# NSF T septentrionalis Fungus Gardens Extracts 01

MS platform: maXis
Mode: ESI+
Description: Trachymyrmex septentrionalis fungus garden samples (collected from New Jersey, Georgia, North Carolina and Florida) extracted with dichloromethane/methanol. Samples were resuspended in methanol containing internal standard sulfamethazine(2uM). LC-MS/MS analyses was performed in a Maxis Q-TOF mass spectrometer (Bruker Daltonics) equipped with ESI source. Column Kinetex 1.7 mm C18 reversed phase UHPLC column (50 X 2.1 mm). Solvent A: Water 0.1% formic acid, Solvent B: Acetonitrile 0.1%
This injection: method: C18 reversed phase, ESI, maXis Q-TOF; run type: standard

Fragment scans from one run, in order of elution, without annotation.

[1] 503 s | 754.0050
Ion m/z,I(rel)
274.8814,4.9
377.1286,4.4
391.2137,6.7
399.1971,5.3
442.8563,5.6
447.0712,5.1
447.1980,4.1
454.9962,4.6
479.0178,4.8
493.7918,5.3
519.0158,6.5
521.1260,4.6
523.4650,4.3
549.4858,3.9
559.9460,5.6
579.9266,4.7
580.9269,4.1
581.9503,3.9
620.3129,4.8
639.4745,4.5
644.1469,5.0
707.9980,6.3
708.0598,3.7
709.0037,3.7
711.9580,100.0
712.9730,22.0
713.9684,24.2
714.9459,13.5

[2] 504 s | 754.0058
Ion m/z,I(rel)
197.1178,3.7
243.0932,4.5
255.8690,3.8
265.2458,7.7
325.2699,3.3
326.7754,3.7
332.7893,2.9
378.7294,3.5
380.2720,6.0
387.2523,4.8
402.1432,3.5
410.9728,3.1
431.7227,3.7
438.9304,4.7
445.2129,5.5
469.9180,3.5
522.4544,3.6
542.9884,3.5
551.4965,3.9
569.2133,3.1
579.9369,4.8
619.2007,2.9
692.2639,4.4
711.9598,100.0
712.5681,3.7
712.9583,15.6
713.9510,32.8
715.4233,4.6

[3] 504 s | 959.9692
Ion m/z,I(rel)
200.8945,6.7
316.8032,11.1
337.2328,8.3
383.2226,8.8
383.2448,10.3
395.8611,8.4
415.2205,9.3
466.7996,6.4
482.0590,7.4
485.2415,6.2
489.0651,6.3
536.1691,6.4
611.0538,5.8
672.9023,6.3
681.4286,6.0
684.3845,6.0
729.0112,7.3
734.7923,7.3
766.9061,8.2
776.8809,6.0
837.0626,5.0
838.1726,12.8
861.5002,6.2
894.9773,6.7
915.5680,7.2
947.4717,6.5
957.8887,10.4
957.9912,100.0

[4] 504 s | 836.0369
Ion m/z,I(rel)
184.0753,13.0
265.1825,8.3
274.9825,11.5
275.9649,8.6
285.9926,8.4
296.9494,9.8
310.9318,12.8
313.1237,6.8
349.0370,10.8
353.7982,13.5
354.9169,11.1
355.9500,12.8
360.0289,8.1
370.2491,14.0
373.0765,7.1
418.2065,8.6
438.8873,7.0
473.0693,7.5
544.1686,7.6
609.8325,9.0
630.7046,8.5
675.9595,10.3
682.2923,8.4
722.4578,9.9
769.7381,7.9
807.9944,100.0
808.9889,11.9
836.0367,65.5

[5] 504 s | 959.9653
Ion m/z,I(rel)
236.1609,6.8
272.8312,4.6
315.1940,5.0
325.2808,5.8
338.8891,6.8
465.1414,8.1
473.2076,5.9
477.1914,4.7
490.6504,6.3
491.4470,5.0
495.0865,5.7
530.2917,5.3
537.4900,8.6
550.8241,6.7
554.5743,7.7
601.1192,10.3
603.1833,9.0
615.1911,5.2
674.5421,9.8
714.5420,4.6
745.4062,5.0
777.3004,10.5
800.0462,5.0
830.8840,7.6
834.4787,11.2
943.3511,5.7
957.4858,6.0
957.9910,100.0

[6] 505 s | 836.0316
Ion m/z,I(rel)
185.0136,10.5
291.7103,4.5
308.7826,11.1
309.7671,9.9
334.0018,6.7
354.2606,10.5
393.2816,5.2
430.2544,9.7
431.9163,6.9
458.2224,17.9
460.0943,15.8
460.9808,6.1
468.9994,9.2
480.3700,10.3
551.4328,11.6
562.4911,11.4
562.8469,10.0
563.4996,6.9
575.5016,10.5
582.1887,6.4
591.1351,5.6
624.9968,6.7
708.0619,9.1
739.7405,9.4
776.0263,11.8
807.9979,100.0
809.9938,7.5
836.0204,62.4

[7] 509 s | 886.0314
Ion m/z,I(rel)
316.9428,14.1
407.2617,16.6
449.1920,13.1
521.0040,8.9
543.4446,10.0
563.5040,13.7
564.5488,12.9
575.5049,17.8
579.9598,13.5
600.1465,13.1
636.4643,7.3
637.7576,7.1
673.0562,14.5
688.9887,8.5
710.5388,13.3
711.9805,12.2
721.5599,7.1
743.6682,8.7
760.9443,10.2
770.7458,5.4
771.0174,13.7
830.3713,5.8
842.0920,9.1
843.2396,5.8
843.9783,100.0
844.2492,7.7
844.9883,34.0
874.6533,14.7

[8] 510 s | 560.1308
Ion m/z,I(rel)
200.0351,6.2
224.0610,15.8
225.0648,9.6
226.0397,12.4
226.0667,6.4
227.0630,14.7
268.7657,8.6
268.9812,8.0
285.0038,21.1
285.0450,7.4
286.0197,10.6
287.0068,8.0
288.0049,8.4
289.0026,6.8
300.0618,8.0
301.0607,12.6
341.0385,7.2
349.2989,8.8
349.9266,8.1
355.0624,8.3
357.0646,11.4
358.0718,9.4
359.0665,16.7
360.0277,8.6
429.0025,8.6
534.6537,7.9
557.3630,6.0
560.1342,100.0

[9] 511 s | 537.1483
Ion m/z,I(rel)
208.0285,10.7
209.0092,16.0
223.0631,50.1
224.0631,6.9
225.0449,68.2
226.0381,11.2
227.0404,10.4
228.0316,8.9
229.0208,10.1
250.9631,8.3
266.9977,23.4
268.9758,11.1
268.9998,9.8
272.9451,6.5
281.0530,31.6
282.0451,12.0
285.0100,96.3
286.0076,20.1
287.0043,13.2
299.0618,60.1
300.0559,13.0
301.0505,10.6
303.0242,6.6
355.0716,100.0
356.0642,32.0
357.0736,22.6
359.0421,6.8
373.0754,12.3

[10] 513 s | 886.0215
Ion m/z,I(rel)
278.9776,11.5
293.1769,12.4
325.2703,9.6
348.7584,8.0
449.0332,11.5
461.2572,7.8
464.9121,18.8
485.0208,12.0
536.7416,14.5
549.0218,16.3
567.3495,11.5
577.4992,12.6
582.6151,14.5
606.5580,10.6
637.1817,8.7
656.6336,10.8
677.3590,10.6
703.4604,13.5
732.9844,9.4
790.4991,10.4
807.2620,8.3
811.0980,10.1
835.4715,9.2
841.4105,9.0
843.9800,100.0
844.9966,31.2
852.4330,11.0
862.0113,12.6

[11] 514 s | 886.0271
Ion m/z,I(rel)
221.0690,13.1
222.1118,8.9
232.0537,15.1
263.9105,10.3
321.2476,16.6
339.2975,15.9
350.9972,14.4
434.1009,14.5
465.0097,10.7
492.9730,8.4
535.3666,8.4
552.0994,14.5
560.8114,15.1
571.0104,8.9
576.0373,10.5
603.4872,13.0
629.0862,8.4
729.0447,11.7
731.9387,9.6
766.4556,18.4
773.6219,9.3
798.8737,8.8
833.4282,10.7
842.7595,8.1
843.8922,13.0
843.9841,100.0
844.5677,10.5
844.9894,25.0

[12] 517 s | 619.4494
Ion m/z,I(rel)
251.0467,55.2
299.6726,34.5
335.2276,64.4
346.0600,36.8
389.3094,51.7
403.7995,85.1
418.9610,44.8
425.8765,66.7
437.2917,67.8
453.9201,52.9
549.0189,50.6
556.7607,73.6
556.8984,100.0
559.1378,77.0
583.8452,80.5
587.1615,89.6
602.3334,71.2
616.4674,54.0

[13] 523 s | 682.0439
Ion m/z,I(rel)
237.2237,17.1
260.1248,14.5
341.2043,16.9
351.2677,8.9
359.2473,16.1
392.3473,7.8
393.3025,11.6
407.0631,9.7
468.0447,9.3
470.6711,14.3
549.7043,8.9
551.3129,12.4
562.4915,10.3
565.1179,12.8
582.7236,8.5
589.6098,18.2
597.9430,100.0
598.9557,7.9
599.9574,5.8
664.5267,10.7
678.4561,5.0

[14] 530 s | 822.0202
Ion m/z,I(rel)
203.0690,28.9
280.2587,32.2
280.9377,28.6
282.8965,19.3
337.1028,20.5
359.2395,17.6
390.1002,13.1
394.8108,24.1
413.2874,31.2
424.7802,16.7
434.7172,18.5
439.9904,12.8
442.9844,21.4
507.0029,32.4
545.3531,16.1
551.4894,20.5
556.9708,14.0
561.2645,17.6
570.2918,23.8
576.5193,14.3
577.7231,24.1
587.0823,32.7
588.6878,23.8
588.9957,12.5
691.0192,25.0
706.6418,18.8
761.0427,14.9
822.0205,100.0

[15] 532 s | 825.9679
Ion m/z,I(rel)
261.1279,4.5
270.8988,3.0
313.0931,3.0
314.9106,4.8
386.9715,3.3
390.2457,5.1
403.7326,4.3
404.9700,4.1
410.8345,5.5
455.7017,3.4
467.9181,6.6
469.2853,4.0
475.0229,3.6
496.1354,4.9
498.1645,3.6
549.5017,4.4
569.1288,5.1
576.5004,3.5
598.2951,5.9
651.5419,4.2
669.9323,4.6
672.2625,5.1
691.4774,3.5
714.7182,5.4
785.0134,3.2
822.0178,7.2
823.0031,6.0
825.9662,100.0

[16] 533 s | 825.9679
Ion m/z,I(rel)
204.9887,3.5
255.0559,3.4
276.8061,4.5
357.1413,3.2
381.0081,4.3
472.8900,5.6
480.9988,4.3
494.8427,6.7
495.1939,3.9
498.7747,3.2
536.9719,3.5
576.4866,3.3
579.0007,5.4
615.4865,3.9
660.4844,4.0
669.0298,3.9
677.9761,5.0
678.6188,4.8
680.7636,3.5
693.9646,3.4
696.3655,3.4
715.3421,5.2
739.4218,3.3
747.4561,3.9
787.9963,3.2
822.0060,10.0
823.0527,6.6
825.9636,100.0

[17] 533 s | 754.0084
Ion m/z,I(rel)
187.9200,5.4
297.8598,3.8
307.1606,4.1
337.1108,3.8
343.2097,3.8
353.3041,3.1
365.9620,5.4
432.6835,8.7
449.9169,3.5
475.2080,3.5
477.2036,2.3
523.4933,2.7
532.7802,3.8
549.4821,5.4
551.5076,4.0
579.9281,5.3
579.9603,4.4
613.3818,2.1
654.5298,4.7
675.1346,2.2
675.9764,3.8
695.3195,4.1
711.9589,100.0
712.9606,15.7
713.9571,27.0
717.3975,3.3
750.7086,5.6
751.4575,4.0

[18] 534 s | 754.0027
Ion m/z,I(rel)
260.9163,4.7
262.9230,4.7
285.8155,5.8
298.9885,6.8
315.9019,5.2
325.0646,7.4
339.8865,4.7
375.9174,3.6
378.7999,4.9
390.0830,6.1
432.6900,3.8
475.8480,4.4
482.8568,3.9
551.0230,3.6
551.4912,4.0
566.8838,3.6
575.6365,5.9
579.9506,13.2
581.6296,3.9
599.9413,7.8
601.1674,3.6
641.3643,4.7
641.7908,5.6
669.9843,3.5
694.5856,6.5
711.9530,100.0
712.9665,19.8
713.9523,27.5

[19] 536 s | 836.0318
Ion m/z,I(rel)
176.0860,8.9
221.0897,13.6
225.0410,9.5
286.9571,10.9
309.2097,11.4
346.9765,9.5
359.1799,9.8
436.0967,9.5
447.3911,8.7
482.1808,16.4
493.0048,12.3
500.1989,12.3
508.8394,11.5
553.1893,8.7
554.3383,15.3
575.6923,9.8
596.3971,10.4
706.4277,11.5
739.4330,15.6
754.5671,10.7
759.9391,10.3
768.4118,9.4
774.5210,9.7
781.9116,8.7
808.0027,100.0
808.6437,10.0
809.0010,16.1
836.0353,88.3

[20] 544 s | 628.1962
Ion m/z,I(rel)
209.1150,5.3
223.0633,16.8
224.0617,11.3
225.0415,13.4
228.0504,7.6
229.0256,6.9
239.1043,5.8
242.8449,5.7
266.9998,8.0
281.0522,23.2
282.0604,5.8
285.0109,17.7
299.0614,64.7
300.0607,19.4
322.0994,7.1
331.9236,8.3
341.0199,11.2
355.0684,100.0
356.0720,15.7
356.4076,5.6
357.0715,19.4
358.0718,5.7
359.0270,31.9
359.0610,7.9
360.0307,7.5
361.0250,6.1
373.0814,9.7
430.0877,6.1

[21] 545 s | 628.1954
Ion m/z,I(rel)
223.0628,34.2
224.0662,10.1
225.0424,33.8
227.0231,6.7
239.0959,3.5
267.0002,20.9
267.9991,6.9
268.9757,11.0
269.9759,3.3
281.0481,13.4
282.0517,3.9
285.0087,43.3
286.0116,10.4
287.0005,8.7
299.0591,43.6
300.0571,6.0
301.0602,16.4
303.0205,7.8
341.0169,8.9
355.0694,100.0
356.0721,36.1
357.0676,21.4
359.0266,34.7
360.0315,13.4
361.0311,5.4
373.0807,10.6
429.0862,6.3
431.0828,4.2

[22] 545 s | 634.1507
Ion m/z,I(rel)
209.0270,5.3
223.0625,8.0
225.0582,11.0
226.0417,7.1
228.0136,5.0
266.9990,5.1
269.0135,6.2
269.9900,6.0
286.0171,6.5
287.0063,5.7
299.0681,11.8
300.0566,8.1
301.0563,23.1
302.0612,9.5
305.0198,7.1
318.0749,4.8
343.0160,7.9
355.0702,6.3
356.0684,9.3
357.0669,15.8
358.0584,12.0
359.0565,5.1
361.0388,6.7
363.0233,6.2
374.0948,7.2
376.0719,4.7
432.0902,5.0
634.1522,100.0

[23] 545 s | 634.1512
Ion m/z,I(rel)
188.8914,4.9
223.0589,7.4
224.0617,8.4
225.0591,8.4
260.0866,5.8
266.9930,5.3
268.9923,8.6
283.0506,5.6
285.0122,11.4
286.0163,12.1
287.0056,12.1
288.0042,8.0
289.0101,4.6
298.0902,4.4
299.0867,5.4
300.0652,8.5
301.0630,14.6
303.0175,5.4
343.0180,5.2
344.0127,6.5
355.0671,7.1
356.0663,18.6
357.0673,39.6
358.0715,18.6
359.0716,16.2
360.0323,7.6
374.0957,4.5
634.1523,100.0

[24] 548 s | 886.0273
Ion m/z,I(rel)
208.9370,17.6
217.0782,15.3
218.9400,14.3
250.9150,13.5
251.2337,10.4
384.2069,8.3
425.8423,11.4
518.0767,13.1
551.5052,12.0
572.4655,11.0
596.6261,10.6
606.5947,11.4
610.2883,10.4
629.7281,9.9
639.6854,9.3
666.0330,12.6
688.7430,10.3
696.4716,17.0
709.0281,11.2
729.2757,14.9
764.4362,9.3
787.2595,9.3
790.8674,12.4
843.9794,100.0
845.0027,26.9
849.8156,10.4
882.6955,9.1
884.0009,9.5

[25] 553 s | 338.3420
Ion m/z,I(rel)
174.8597,52.1
195.1740,52.1
207.2101,76.1
214.8577,69.2
221.8598,49.6
221.8946,32.5
222.2323,40.2
225.0449,100.0
237.2402,71.8
237.8736,70.1
242.8499,41.0
252.1766,48.7
257.2605,88.9
267.1947,92.3
282.2716,60.7
290.8675,25.6
296.3206,65.8
336.1269,71.8
338.3391,90.6

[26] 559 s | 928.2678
Ion m/z,I(rel)
223.0649,14.0
223.0829,12.8
255.1332,10.5
256.9705,8.5
281.0516,12.0
282.2833,9.4
285.0068,13.5
288.9736,8.6
299.0607,10.6
337.1323,8.0
342.7830,8.5
355.0674,35.0
357.0744,29.2
359.0480,20.7
361.0268,20.1
371.1054,12.1
373.0894,11.1
415.1055,10.3
429.0948,14.7
432.1025,10.1
449.0960,10.0
465.2062,9.2
683.0419,8.5
692.8480,7.9
923.0168,15.4
924.0153,100.0
925.0225,37.8
926.0123,8.7

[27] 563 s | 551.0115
Ion m/z,I(rel)
223.8938,53.0
224.9648,48.5
254.0708,47.0
282.2752,81.8
286.3120,100.0
299.0523,43.2
345.9663,49.2
354.0555,65.9
355.0694,67.4
358.2678,72.7
368.9714,53.0
369.4535,56.0
385.1838,40.9
386.9725,65.2
404.7878,40.9
423.4505,69.7
428.1740,53.8
440.3944,67.4
443.4524,94.0
495.4062,46.2
505.7179,41.7
506.4896,44.7
509.9857,61.4
545.8851,40.9
547.4921,55.3
548.3494,50.8
548.3820,42.4

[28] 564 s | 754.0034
Ion m/z,I(rel)
181.9507,3.7
209.0211,4.9
233.1786,5.1
234.1819,5.7
335.9035,5.3
374.3552,4.2
384.9579,5.6
421.1613,3.4
473.2747,5.1
523.4653,5.6
550.5124,3.8
551.5269,4.2
553.0869,5.2
556.7133,4.9
556.9273,4.3
563.9546,4.8
579.9494,4.3
693.2473,4.4
711.5615,3.7
711.9594,100.0
712.4908,5.8
712.9529,14.8
713.3745,4.8
713.9531,27.3
714.0364,5.8
714.9648,4.6
744.5334,3.9
751.4911,3.4

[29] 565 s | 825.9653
Ion m/z,I(rel)
173.1321,5.4
248.8076,3.8
327.8118,6.4
381.8190,3.2
395.9637,4.7
403.0520,5.1
436.1970,3.6
438.3553,5.0
455.3461,3.8
463.7757,4.7
464.0265,4.1
483.0061,3.7
511.4012,6.3
519.2759,3.2
539.0979,3.2
546.6381,4.4
560.5249,3.9
586.9409,4.8
601.3324,5.0
603.5446,3.6
614.0265,6.3
627.5280,3.5
736.5474,4.7
776.1174,3.5
797.6918,3.2
822.0134,6.0
823.0478,5.8
825.9622,100.0

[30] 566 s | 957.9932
Ion m/z,I(rel)
175.9957,12.1
176.0610,11.4
268.8233,11.2
283.9820,12.3
288.1142,13.1
289.0763,14.2
296.8143,11.6
313.8140,11.4
385.2323,8.1
449.2656,10.9
498.3860,9.2
504.6753,17.0
508.3915,8.1
558.2932,8.6
581.9304,8.5
588.2341,11.4
603.4050,10.0
612.9413,16.8
619.3477,10.2
619.7160,8.3
638.7730,12.6
656.9641,10.7
762.3812,11.4
770.9855,8.6
793.4196,8.1
900.7951,11.2
955.1712,11.6
958.0030,100.0

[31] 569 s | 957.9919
Ion m/z,I(rel)
298.8075,8.3
336.1160,8.8
339.2294,9.8
343.2138,6.7
384.7577,5.8
419.2113,8.1
427.2499,8.9
433.7804,5.2
451.8833,9.8
453.6771,7.9
459.0090,5.1
469.8418,10.8
492.9556,7.9
529.2014,8.9
537.2460,7.5
563.4861,11.1
588.7031,12.1
623.2646,6.4
626.9133,5.2
646.2550,6.1
767.6017,8.5
788.4842,10.0
841.3386,6.7
864.6302,5.1
923.6093,8.8
936.4222,6.6
955.5062,8.9
957.9964,100.0

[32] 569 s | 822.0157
Ion m/z,I(rel)
177.1589,19.2
190.8975,15.4
193.1225,13.8
215.1148,16.7
263.8799,15.4
289.1339,18.7
328.9406,21.5
341.1723,15.4
342.7707,17.2
369.0971,15.1
397.7511,16.7
422.9882,17.9
455.1641,20.0
458.6924,16.9
477.2750,16.1
526.8974,17.2
555.0905,17.4
557.9724,14.9
587.3392,20.5
632.5062,15.4
638.9924,20.5
657.6334,15.4
693.0375,15.6
696.5200,15.4
743.8455,14.1
780.3319,15.9
786.4759,18.7
822.0205,100.0

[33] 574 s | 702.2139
Ion m/z,I(rel)
223.0608,23.5
225.0525,10.9
267.0002,8.4
267.9913,6.5
281.0531,13.9
282.0419,7.7
284.8248,7.4
285.0073,23.7
288.1071,6.8
297.0822,11.7
299.0613,60.6
300.0776,11.0
303.0182,14.3
341.0143,34.4
342.0197,15.0
343.0121,7.0
355.0705,100.0
356.0693,37.5
357.0698,20.2
359.0277,63.5
360.0249,23.4
371.1077,9.6
372.1209,10.2
373.0785,7.8
374.0753,7.8
429.0874,14.0
563.4974,6.8
699.4700,11.7

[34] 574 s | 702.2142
Ion m/z,I(rel)
207.0320,4.6
223.0636,26.6
224.0645,4.5
225.0436,16.7
227.0332,3.8
267.0005,12.4
268.9803,4.7
281.0510,14.0
285.0111,29.0
286.0089,6.4
297.0833,9.1
299.0611,50.5
300.0641,14.9
301.0605,7.7
303.0171,4.8
341.0176,19.3
342.0200,7.1
355.0703,100.0
356.0696,33.2
357.0673,19.7
358.0683,4.1
359.0271,34.5
360.0276,21.2
361.0255,12.8
371.0990,13.6
373.0833,10.2
429.0885,13.3
430.0871,5.1

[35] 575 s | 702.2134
Ion m/z,I(rel)
223.0648,37.1
224.0662,5.8
225.0409,20.4
226.0438,4.1
267.0007,9.1
268.9818,5.8
281.0508,17.4
285.0103,24.7
286.0096,10.0
287.0094,5.0
299.0619,53.0
300.0623,13.1
301.0570,7.8
303.0232,8.4
341.0165,16.9
342.0155,7.1
355.0696,100.0
356.0710,35.8
357.0666,19.3
359.0284,50.0
360.0272,13.2
361.0237,10.1
371.0975,4.7
372.0999,5.5
373.0794,10.4
429.0880,18.1
430.0873,5.3
431.0897,5.9

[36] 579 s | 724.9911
Ion m/z,I(rel)
203.1253,78.8
205.0551,39.7
227.0452,55.6
227.1331,53.7
283.2214,45.0
299.2600,55.6
305.2407,54.3
313.2019,65.6
335.2917,68.9
341.1909,44.4
399.1766,55.6
403.8065,40.4
410.0521,69.5
417.2414,49.0
429.3054,37.7
432.1740,44.4
515.3057,45.7
547.6457,35.8
559.3569,50.3
587.5446,72.9
588.4459,46.4
601.5261,46.4
626.5198,100.0
664.4371,45.0
703.3253,60.9
703.9775,45.7
722.0614,41.1
723.0015,43.0

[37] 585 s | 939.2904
Ion m/z,I(rel)
223.0685,10.5
224.0660,10.2
227.0293,15.7
237.0774,77.7
285.0156,12.7
299.0618,55.3
301.0669,10.7
311.0973,10.2
328.1460,11.5
355.0676,100.0
356.0722,25.3
357.0810,10.2
359.0287,60.6
361.0245,23.1
362.9012,10.2
371.1034,22.1
373.1057,16.4
374.0804,14.3
415.0759,11.3
417.0331,13.5
429.0845,19.8
430.0929,13.7
445.1224,15.0
540.8786,10.5
564.5035,12.3
603.9576,10.9
639.3716,10.4
669.1599,10.9

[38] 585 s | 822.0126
Ion m/z,I(rel)
242.8510,28.2
251.1533,12.2
284.8087,22.9
288.0671,12.0
289.0512,13.8
337.1989,19.9
347.1879,9.8
414.9825,15.7
485.0396,22.3
522.7543,10.9
544.8591,28.2
557.0442,9.3
557.9976,7.7
559.4200,10.6
603.5843,12.5
608.5287,13.3
671.9717,22.1
679.9899,20.2
693.9509,11.4
712.6597,23.1
720.4940,15.2
740.7339,11.2
810.8907,8.8
822.0203,100.0

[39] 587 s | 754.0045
Ion m/z,I(rel)
185.8733,4.8
203.1319,6.2
229.0033,5.7
270.8185,4.6
278.9253,5.4
282.2810,5.4
374.9202,8.2
380.1945,4.7
415.1118,4.6
418.9669,5.1
504.1511,6.3
543.9665,5.1
550.4888,5.8
551.5011,14.1
560.0087,5.4
563.5042,7.5
579.9375,6.9
579.9801,5.7
599.3373,7.9
676.1207,5.8
711.9564,100.0
712.0568,6.7
712.9562,28.3
713.0637,7.0
713.9547,41.9
736.2450,5.1
751.4204,5.2
751.5821,7.1

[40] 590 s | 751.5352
Ion m/z,I(rel)
190.9003,4.8
203.1267,6.9
234.1936,8.1
249.2276,4.8
261.1731,10.7
284.8094,6.9
317.2154,5.9
321.2459,5.9
409.2107,5.1
434.8795,7.7
435.2908,6.3
442.2116,4.8
505.1892,8.3
523.3839,4.6
528.3771,7.3
550.4857,8.1
551.5068,17.5
562.9456,5.7
580.8566,5.0
591.3904,6.3
595.4785,4.6
631.4074,4.7
658.5247,6.3
660.5529,5.0
708.0138,6.9
711.9601,100.0
712.9786,8.8
713.9559,18.8

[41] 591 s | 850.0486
Ion m/z,I(rel)
223.0605,2.9
225.0434,2.4
281.0451,2.5
285.0099,4.7
299.0611,11.4
300.0676,4.1
341.0189,2.6
355.0707,28.3
356.0705,10.2
357.0690,5.1
358.0632,2.2
359.0258,12.5
359.0668,2.5
360.0318,6.7
371.0986,4.8
373.0895,2.3
416.0429,2.3
429.0869,7.7
430.0897,4.3
807.9994,100.0
808.9998,16.6

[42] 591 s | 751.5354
Ion m/z,I(rel)
175.1425,11.7
203.1273,20.9
233.1800,7.7
256.8280,8.3
262.9726,7.9
268.1256,9.4
299.1225,13.2
359.1764,7.9
378.2668,7.8
421.3480,8.7
523.6891,10.9
534.3406,7.8
537.4814,9.3
550.4821,13.6
551.4928,8.1
569.3840,7.3
589.1548,11.3
601.2970,10.1
651.6370,7.3
707.9937,21.8
708.4766,9.5
711.9598,100.0
712.9659,35.0
713.9556,30.1
716.4336,10.5
719.2355,7.8
749.6749,8.9
750.0029,10.6

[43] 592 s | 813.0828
Ion m/z,I(rel)
184.0728,31.9
190.9041,21.5
208.9822,42.2
215.1670,31.9
251.1786,23.5
291.2144,79.7
309.2608,41.8
349.2649,25.9
427.3213,23.5
455.9268,20.3
467.7377,19.5
494.3847,22.7
505.3327,35.1
523.9703,25.9
564.5258,21.9
565.5002,29.1
577.9536,24.7
645.5419,21.1
661.9810,34.3
671.4321,30.3
673.4937,19.5
677.9764,36.3
716.5687,30.7
729.9879,100.0
732.4783,28.3
777.1896,27.1
794.4196,27.1
809.9974,22.3

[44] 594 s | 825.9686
Ion m/z,I(rel)
245.9076,6.3
274.9223,5.2
283.2590,4.5
297.9356,6.6
313.1738,6.7
344.7657,4.5
355.7219,6.6
378.7203,6.9
434.2981,5.4
456.9354,5.2
484.9468,6.6
551.5273,5.0
563.0867,6.3
565.5654,6.7
588.5277,6.2
627.0823,9.4
657.4829,6.0
661.4646,5.2
665.5680,7.5
677.9669,5.6
690.0453,5.7
690.5031,6.8
694.0200,9.4
805.7889,7.4
822.0156,15.4
822.3845,5.4
823.0465,6.0
825.9667,100.0

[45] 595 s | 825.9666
Ion m/z,I(rel)
249.1622,5.6
261.2163,8.5
270.8260,10.0
350.9307,6.0
397.9587,5.8
468.5722,5.6
489.6924,4.1
511.1195,5.1
565.8629,9.9
630.9465,6.5
644.4029,7.0
660.3365,3.5
670.4789,7.0
673.5781,5.5
675.4382,6.9
693.9487,5.2
744.0068,6.0
768.3001,6.0
769.1591,4.2
774.9822,4.1
781.7565,7.4
787.4090,8.7
789.9767,5.7
822.0118,5.3
822.0771,7.6
823.0038,3.8
823.5309,4.5
825.9598,100.0

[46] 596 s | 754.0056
Ion m/z,I(rel)
219.0244,4.1
287.0822,4.1
291.9321,6.1
299.0620,4.3
337.1078,5.0
351.0041,6.4
356.9075,5.0
391.2173,5.4
395.0364,4.9
439.1360,6.4
539.9174,6.1
548.4714,4.4
549.4784,12.4
550.4965,4.4
551.4923,4.5
560.9254,5.0
579.5167,5.5
587.5115,5.3
607.5599,3.8
619.3882,4.1
635.9869,4.7
679.4247,4.6
698.7114,5.3
708.0244,4.3
711.9602,100.0
712.9670,12.4
713.9513,23.5
715.9526,5.1

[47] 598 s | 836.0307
Ion m/z,I(rel)
186.1225,24.6
198.9910,20.7
251.9865,13.0
295.1049,8.0
296.8732,9.4
399.9279,9.8
417.0258,13.1
433.0758,10.9
437.2939,7.0
444.9919,14.6
464.7500,8.5
465.7482,13.0
597.4854,9.6
664.2552,13.7
666.4247,13.7
691.4357,11.9
749.4825,9.6
766.2000,5.6
798.8125,7.4
799.4382,5.6
808.0004,100.0
809.0119,22.2
821.3500,6.5
833.7385,8.3
836.0306,60.4

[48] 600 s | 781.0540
Ion m/z,I(rel)
203.1256,5.3
224.0686,10.1
261.1825,5.1
297.0881,10.4
298.0814,5.1
299.0596,14.9
300.0591,8.2
342.0176,5.8
353.0012,6.6
355.0694,26.7
356.1042,5.8
357.0695,6.0
359.0295,13.6
363.0217,5.6
372.1118,7.8
373.0965,7.7
374.0939,6.8
394.3382,6.6
430.0921,8.4
447.1262,6.1
597.4800,5.8
613.9970,5.2
693.9953,100.0
694.9972,9.8
696.0016,5.2
736.0457,13.2
777.5838,5.2
778.7291,7.2

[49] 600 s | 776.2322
Ion m/z,I(rel)
223.0631,17.1
224.0658,4.0
225.0408,9.9
266.9981,4.6
281.0512,10.9
285.0097,18.2
286.0092,6.1
297.0804,7.3
299.0615,36.6
300.0620,12.6
301.0585,5.1
303.0211,3.2
341.0173,16.4
342.0169,4.4
355.0691,100.0
356.0704,29.2
357.0663,18.2
358.0695,4.5
359.0265,35.1
360.0293,11.0
361.0202,6.0
371.1016,18.8
373.0850,10.1
415.0385,6.7
429.0889,19.8
430.0886,8.1
431.0809,5.6
693.9873,27.9

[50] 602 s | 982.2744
Ion m/z,I(rel)
210.0627,21.3
225.0428,30.2
239.0910,26.9
281.0513,34.5
282.0539,14.9
295.1074,16.6
297.0918,17.8
299.0640,74.5
306.8220,19.7
341.0188,24.9
342.0170,16.3
355.0691,77.7
356.0931,14.4
359.0261,100.0
360.0199,14.1
371.1119,13.7
374.0868,14.6
415.0381,24.0
417.0329,24.2
429.0857,52.8
447.0924,15.4
475.9950,13.9
491.0663,13.2
503.1253,29.5
504.1180,26.1
524.3170,14.2
582.4249,16.0
665.9699,14.1

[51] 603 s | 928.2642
Ion m/z,I(rel)
223.0667,15.4
225.0458,20.6
257.1470,9.7
268.9810,13.6
285.0096,28.7
297.0812,17.6
299.0623,30.2
301.0627,16.2
303.0178,10.6
341.0190,23.4
355.0714,100.0
356.0682,66.4
357.0682,46.1
359.0275,59.8
359.0606,34.6
360.0242,18.7
371.1070,31.6
373.0833,35.3
374.0930,18.2
415.0264,12.5
429.0907,32.5
430.0956,22.2
431.0790,23.8
434.0768,10.5
446.1425,10.7
447.1221,13.0
924.0169,76.1
925.0093,16.4
